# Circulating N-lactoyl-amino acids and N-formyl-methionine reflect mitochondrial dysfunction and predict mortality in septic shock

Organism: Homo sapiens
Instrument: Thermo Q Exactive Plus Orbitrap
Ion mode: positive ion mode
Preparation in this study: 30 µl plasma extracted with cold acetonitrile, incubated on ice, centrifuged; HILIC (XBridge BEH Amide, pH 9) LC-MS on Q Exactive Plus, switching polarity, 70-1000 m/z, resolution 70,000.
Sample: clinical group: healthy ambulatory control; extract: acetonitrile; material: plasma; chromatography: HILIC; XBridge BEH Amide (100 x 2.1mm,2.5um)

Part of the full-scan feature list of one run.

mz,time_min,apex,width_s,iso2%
123.079,1.40,3.8e8,4,-
124.087,1.40,1.9e8,5,-
139.074,1.40,3.3e6,4,-
137.095,1.40,2.0e6,5,-
98.071,1.40,1.5e6,5,-
88.076,1.46,9.4e5,5,-
830.568,1.48,1.7e6,6,-
818.604,1.48,1.6e6,6,-
810.599,1.50,7.7e7,8,18
806.569,1.50,6.2e7,6,-
808.583,1.50,5.1e7,6,-
834.599,1.50,1.4e7,7,-
794.604,1.50,1.1e7,7,23
766.573,1.50,7.3e6,7,-
832.584,1.50,5.7e6,6,-
792.589,1.50,3.8e6,7,-
89.617,1.50,3.6e6,6,-
89.841,1.50,2.5e6,6,-
84.283,1.50,2.2e6,5,-
89.728,1.50,1.6e6,6,-
804.553,1.50,1.6e6,7,-
820.619,1.50,1.4e6,6,-
89.952,1.50,1.1e6,5,-
782.569,1.52,1.9e8,7,-
86.950,1.52,1.2e7,6,-
780.553,1.52,1.2e7,7,-
768.589,1.52,9.5e6,8,16
87.062,1.52,5.8e6,6,-
90.065,1.52,4.3e6,7,-
796.583,1.52,4.0e6,8,20
754.538,1.52,1.9e6,7,-
84.395,1.54,4.7e6,5,-
84.507,1.54,2.8e6,5,-
768.553,1.54,2.1e6,8,-
742.574,1.54,1.4e6,8,-
87.286,1.54,1.2e6,8,-
87.509,1.54,1.1e6,5,-
758.569,1.56,1.6e8,8,-
786.599,1.56,4.3e7,8,17
84.284,1.56,1.1e7,7,-
756.553,1.56,9.1e6,7,-
772.584,1.56,2.6e6,8,-
87.174,1.56,2.4e6,8,-
87.398,1.56,2.3e6,6,-
744.589,1.56,1.7e6,8,-
84.619,1.56,1.3e6,5,-
764.522,1.56,1.1e6,7,-
760.583,1.58,6.4e7,7,10
732.553,1.58,6.2e6,7,-
730.537,1.58,2.9e6,7,-
744.553,1.58,1.9e6,7,-
304.154,1.58,1.6e6,6,-
746.567,1.58,1.5e6,7,14
80.049,1.58,1.2e6,12,-
380.221,1.60,1.2e7,6,3
195.087,1.60,4.9e6,5,-
114.091,1.60,2.6e6,4,-
734.568,1.60,2.5e6,7,10
703.574,1.62,1.8e7,6,11
701.558,1.62,1.3e7,6,-
403.360,1.62,1.2e7,6,-
426.357,1.62,9.9e6,5,-
400.342,1.62,5.7e6,6,-
675.543,1.62,5.4e6,6,9
424.342,1.62,4.2e6,5,-
729.590,1.62,3.4e6,6,30
811.663,1.62,2.3e6,5,-
398.326,1.62,2.1e6,5,-
689.558,1.62,1.5e6,5,-
428.374,1.62,1.4e6,6,-
673.527,1.62,1.3e6,6,-
406.163,1.62,1.1e6,5,35
381.367,1.64,1.3e7,6,3
372.310,1.64,1.4e6,6,-
785.648,1.64,1.1e6,7,-
370.295,1.66,5.1e6,6,-
480.344,1.66,3.1e6,5,-
570.356,1.66,1.4e6,6,-
524.371,1.68,8.4e7,6,5
568.339,1.68,5.8e6,6,-
299.139,1.68,1.5e6,7,-
583.254,1.68,1.5e6,6,-
522.355,1.70,8.0e7,5,-
544.339,1.70,4.8e7,5,-
546.356,1.70,7.5e6,6,-
510.355,1.70,5.7e6,6,6
184.073,1.70,3.3e6,18,-
368.279,1.70,2.3e6,5,-
542.323,1.70,2.1e6,6,-
356.279,1.70,1.3e6,7,-
125.000,1.70,9.7e5,11,-
496.340,1.72,3.0e8,6,5
520.339,1.72,6.4e7,6,-
991.671,1.72,3.7e6,6,15
518.322,1.72,2.9e6,8,-
344.279,1.72,2.6e6,6,-
526.292,1.72,2.5e6,6,-
508.376,1.72,2.3e6,5,-
104.107,1.72,1.1e6,7,-
502.292,1.74,3.4e6,7,-
342.263,1.74,2.6e6,7,-
554.392,1.74,1.6e6,7,-
100.076,1.76,8.9e6,4,-
494.324,1.76,7.9e6,7,-
482.324,1.76,3.5e6,7,5
482.360,1.76,2.0e6,7,-
480.308,1.76,1.8e6,7,-
478.292,1.78,2.2e6,6,-
468.308,1.80,3.5e6,6,5
426.357,1.80,1.6e6,6,-
454.292,1.80,1.4e6,6,-
403.360,1.82,2.4e6,7,4
400.342,1.82,1.2e6,7,-
181.072,1.84,4.3e6,11,-
100.076,1.86,5.1e7,8,-
101.079,1.86,3.0e6,10,-
381.367,1.88,4.2e6,8,3
370.295,1.88,1.6e6,11,2
123.055,1.94,9.7e6,11,-
185.128,2.08,1.0e7,13,-
524.371,2.20,1.9e7,30,6
544.339,2.20,1.1e7,30,-
546.355,2.20,2.0e6,30,-
169.097,2.20,1.4e6,20,-
344.279,2.20,1.2e6,26,-
153.066,2.22,2.3e7,16,1
568.339,2.22,1.4e6,28,-
154.069,2.26,1.6e6,16,-
522.355,2.28,1.9e7,29,-
510.355,2.30,1.5e6,29,5
316.248,2.32,5.0e6,29,-
496.340,2.34,1.0e8,25,5
520.339,2.34,2.1e7,26,-
494.324,2.34,3.7e6,25,-
136.039,2.34,1.4e6,10,-
991.671,2.34,1.3e6,16,15
542.322,2.34,1.1e6,29,-
478.292,2.34,1.0e6,23,-
554.392,2.36,1.8e6,12,5
518.321,2.40,4.7e6,13,-
468.308,2.40,2.3e6,23,-
482.324,2.40,1.7e6,24,5
534.295,2.40,1.2e6,11,7
160.097,2.40,1.1e6,11,-
314.232,2.42,4.6e6,27,3
502.292,2.42,1.5e6,24,-
317.251,2.44,9.8e5,29,-
121.072,2.61,1.3e6,8,-
172.040,2.63,1.6e6,8,4
310.201,2.82,1.4e6,24,2
291.236,2.84,1.1e7,22,2
288.217,2.84,4.1e6,23,1
159.028,3.10,5.4e6,6,-
175.002,3.10,1.2e6,6,7
137.046,3.16,4.2e7,6,-
247.144,3.16,2.0e7,11,1
286.201,3.16,5.4e6,13,1
188.070,3.16,3.1e6,11,-
250.104,3.18,5.8e6,6,-
113.035,3.18,5.2e6,7,-
284.185,3.22,6.1e6,6,-
114.061,3.22,4.5e6,8,-
136.048,3.22,2.8e6,9,-
332.243,3.22,2.0e6,13,-
249.107,3.24,9.8e5,8,-
114.066,3.28,8.9e8,12,-
227.125,3.28,1.0e8,8,-
115.069,3.28,4.0e7,12,-
115.063,3.28,1.0e7,12,-
228.122,3.28,2.1e6,8,-
100.076,3.28,1.2e6,12,-
166.072,3.30,1.9e6,5,-
118.086,3.30,1.0e6,36,-
114.025,3.32,1.2e6,6,-
114.071,3.33,2.4e6,13,-
114.027,3.33,1.2e6,10,-
247.092,3.42,1.3e6,9,-
260.185,3.44,3.5e6,9,1
115.050,3.44,1.2e6,9,-
271.092,3.46,1.1e6,10,-
116.107,3.48,2.9e6,6,-
181.053,3.56,3.5e6,10,4
112.051,3.60,2.6e6,9,-
340.047,3.63,2.2e6,20,-
336.053,3.63,1.4e6,20,-
338.050,3.65,2.7e6,20,-
464.191,3.65,1.9e6,6,4
265.118,3.69,5.9e7,5,1
130.050,3.69,7.3e6,5,-
713.066,3.69,3.4e6,21,81
711.069,3.69,2.8e6,22,-
280.154,3.69,2.2e6,7,-
181.072,3.69,1.9e6,11,-
199.082,3.69,1.9e6,11,-
84.044,3.69,1.7e6,6,-
248.092,3.69,1.6e6,5,-
717.060,3.69,1.6e6,24,42
446.053,3.69,1.5e6,15,-
709.072,3.69,1.4e6,21,-
444.056,3.69,1.3e6,15,-
129.066,3.69,1.0e6,6,-
247.108,3.69,1.0e6,5,-
304.212,3.71,3.8e6,8,2
240.102,3.71,1.9e6,8,-
196.060,3.71,1.2e6,11,-
169.061,3.75,5.7e6,7,1
121.028,3.77,3.4e6,6,-
130.061,3.77,3.2e6,7,2
255.226,3.79,2.9e7,9,1
146.027,3.83,3.4e6,6,5
246.170,3.85,3.4e6,10,1
137.046,3.87,1.5e6,8,-
122.081,3.87,1.2e6,14,3
162.076,3.91,2.5e6,6,-
208.072,3.91,9.9e5,6,-
118.086,4.00,1.1e6,29,-
118.123,4.04,1.1e6,7,-
244.154,4.04,1.1e6,7,-
159.092,4.06,3.9e6,7,-
249.061,4.06,3.3e6,8,-
132.081,4.06,1.3e6,7,-
205.097,4.08,1.0e8,7,1
188.071,4.08,8.0e7,7,-
227.079,4.08,1.2e7,7,1
243.053,4.08,7.1e6,7,7
118.065,4.08,2.9e6,5,10
146.060,4.08,2.7e6,7,-
175.071,4.08,2.3e6,8,-
409.186,4.08,2.0e6,6,-
144.081,4.08,1.5e6,8,-
107.049,4.10,1.0e6,3,-
166.086,4.12,2.0e8,7,-
120.081,4.12,1.1e8,7,1
103.054,4.12,7.6e6,7,-
149.060,4.12,2.2e6,7,-
131.049,4.12,2.1e6,7,-
235.173,4.14,3.3e7,6,1
209.092,4.14,1.0e7,7,-
231.074,4.14,3.3e6,7,-
192.065,4.14,2.2e6,7,-
94.065,4.14,9.5e5,7,-
210.050,4.15,1.2e6,8,-
232.154,4.17,1.4e7,8,1
86.096,4.17,5.3e6,4,-
86.096,4.19,1.9e7,4,-
86.096,4.23,6.2e7,5,-
132.102,4.25,1.7e8,7,-
133.105,4.25,1.1e7,7,1
176.066,4.25,1.1e6,7,-
115.087,4.29,1.0e6,7,-
267.059,4.31,4.4e6,7,1
94.065,4.33,1.9e6,10,-
242.100,4.35,4.3e6,6,-
142.086,4.35,3.3e6,7,-
202.118,4.35,3.1e6,9,1
220.118,4.37,3.9e6,7,-
100.076,4.40,9.7e5,5,-
221.092,4.42,1.5e6,7,-
564.185,4.42,1.3e6,6,32
132.102,4.44,1.0e8,7,-
133.105,4.44,7.1e6,7,-
84.081,4.44,6.2e6,4,2
87.100,4.44,3.3e6,6,-
176.066,4.44,9.9e5,7,-
130.086,4.46,4.2e7,6,1
131.090,4.46,2.8e6,6,12
86.096,4.48,5.0e7,7,-
84.081,4.48,7.4e6,5,1
148.097,4.48,1.5e6,6,-
122.063,4.48,1.2e6,7,4
192.123,4.50,9.7e5,7,-
139.050,4.52,5.7e6,6,-
244.079,4.52,4.1e6,7,1
86.060,4.52,2.6e6,6,-
146.081,4.52,1.2e6,5,-
158.117,4.54,4.1e6,6,-
150.058,4.56,3.8e7,7,5
221.157,4.56,2.4e7,6,1
218.139,4.56,2.2e7,6,1
133.032,4.56,1.2e7,7,4
104.053,4.56,4.6e6,7,5
151.062,4.56,2.1e6,7,4
194.022,4.56,1.0e6,8,5
197.001,4.64,1.2e6,4,-
118.086,4.66,4.4e8,8,-
235.165,4.66,3.1e7,6,1
119.090,4.66,2.4e7,8,-
261.181,4.66,2.2e7,5,1
257.147,4.66,1.2e7,7,1
140.068,4.66,1.1e7,7,-
221.186,4.66,9.3e6,7,-
247.201,4.66,4.8e6,7,-
287.196,4.66,4.6e6,5,-
283.163,4.66,3.1e6,6,-
166.084,4.66,1.7e6,6,-
156.042,4.66,1.4e6,8,12
144.102,4.68,1.2e8,8,-
145.105,4.68,8.8e6,8,-
118.083,4.70,1.8e6,7,-
176.139,4.72,4.5e6,6,-
202.155,4.72,2.2e6,6,-
104.107,4.76,2.1e8,19,-
105.110,4.76,1.1e7,9,-
411.049,4.76,3.9e6,7,2
182.081,4.78,7.3e7,7,-
165.055,4.78,1.6e7,7,-
136.076,4.78,1.4e7,7,-
123.044,4.78,5.2e6,7,-
119.049,4.78,2.8e6,7,-
147.044,4.78,2.2e6,7,-
91.054,4.78,1.5e6,6,-
72.081,4.80,2.3e6,4,-
180.049,4.82,3.0e6,7,-
391.101,4.82,1.0e6,7,-
138.055,4.84,4.6e7,7,-
203.052,4.84,4.6e6,6,-
119.016,4.86,2.7e6,8,5
148.004,4.86,2.3e6,8,-
118.086,4.88,1.9e8,7,-
72.081,4.88,4.4e7,4,-
119.090,4.88,1.1e7,7,-
148.097,4.88,7.9e6,7,-
160.097,4.88,5.2e6,7,-
243.101,4.88,2.4e6,6,4
158.067,4.88,2.0e6,11,-
73.084,4.88,1.9e6,7,-
523.047,4.88,1.2e6,8,16
126.022,4.91,7.2e7,7,4
72.081,4.91,3.4e7,5,-
104.071,4.91,7.0e6,4,-
251.036,4.91,1.9e6,7,10
262.165,4.91,1.7e6,6,-
294.154,4.91,1.5e6,6,-
127.025,4.91,1.5e6,7,-
119.016,4.91,1.4e6,5,-
773.076,4.91,1.2e6,8,30
108.011,4.91,1.1e6,7,-
171.076,4.93,3.4e6,5,-
85.028,4.97,3.4e6,5,-
226.105,4.97,2.0e6,7,-
407.238,4.97,1.5e6,5,-
204.123,4.99,3.0e8,7,1
207.142,4.99,7.2e7,7,1
146.081,4.99,2.3e7,6,1
168.063,4.99,1.2e6,4,-
100.076,4.99,1.1e6,8,-
229.155,5.01,1.7e7,7,-
70.065,5.01,8.9e6,5,-
246.095,5.01,1.2e6,5,-
130.086,5.03,1.0e7,8,-
137.071,5.03,8.9e6,8,-
169.986,5.03,2.4e6,7,-
140.068,5.03,2.2e6,6,-
138.052,5.03,1.8e6,5,-
180.049,5.03,1.7e6,7,-
84.081,5.03,1.2e6,8,-
219.026,5.03,1.0e6,16,-
116.071,5.05,5.1e8,8,-
117.074,5.05,2.9e7,8,1
186.112,5.05,6.7e6,12,-
200.035,5.05,1.4e6,6,-
203.053,5.07,7.2e7,14,1
209.073,5.07,4.1e7,14,1
205.068,5.07,2.0e7,7,1
148.004,5.07,3.8e6,8,5
244.079,5.07,3.2e6,14,-
208.069,5.07,2.6e6,14,-
173.092,5.07,2.2e6,8,-
241.154,5.07,1.8e6,7,-
124.043,5.07,1.4e6,5,-
389.136,5.07,1.1e6,9,-
71.069,5.07,1.1e6,8,-
126.022,5.09,4.8e6,10,-
178.053,5.09,1.5e6,8,-
136.076,5.09,1.0e6,5,-
250.099,5.11,1.8e6,14,-
254.138,5.11,1.2e6,7,-
182.048,5.11,1.1e6,9,-
397.121,5.11,1.1e6,15,-
268.154,5.13,4.9e7,6,1
141.066,5.13,1.4e7,5,-
182.081,5.13,5.4e6,12,-
165.055,5.13,1.2e6,10,-
198.087,5.13,1.1e6,5,-
282.119,5.15,5.0e6,7,-
248.149,5.15,2.8e6,6,-
188.128,5.15,2.6e6,8,-
157.061,5.15,1.7e6,13,-
136.076,5.15,1.3e6,7,-
147.047,5.15,1.3e6,7,-
104.071,5.17,6.3e6,3,-
198.097,5.17,4.0e6,8,-
312.111,5.17,3.9e6,6,4
318.131,5.17,2.3e6,6,-
204.118,5.17,2.2e6,8,-
180.087,5.19,2.6e6,10,-
247.092,5.19,2.0e6,6,-
174.112,5.19,1.5e6,7,-
104.071,5.21,3.3e7,6,1
186.107,5.21,1.5e6,11,3
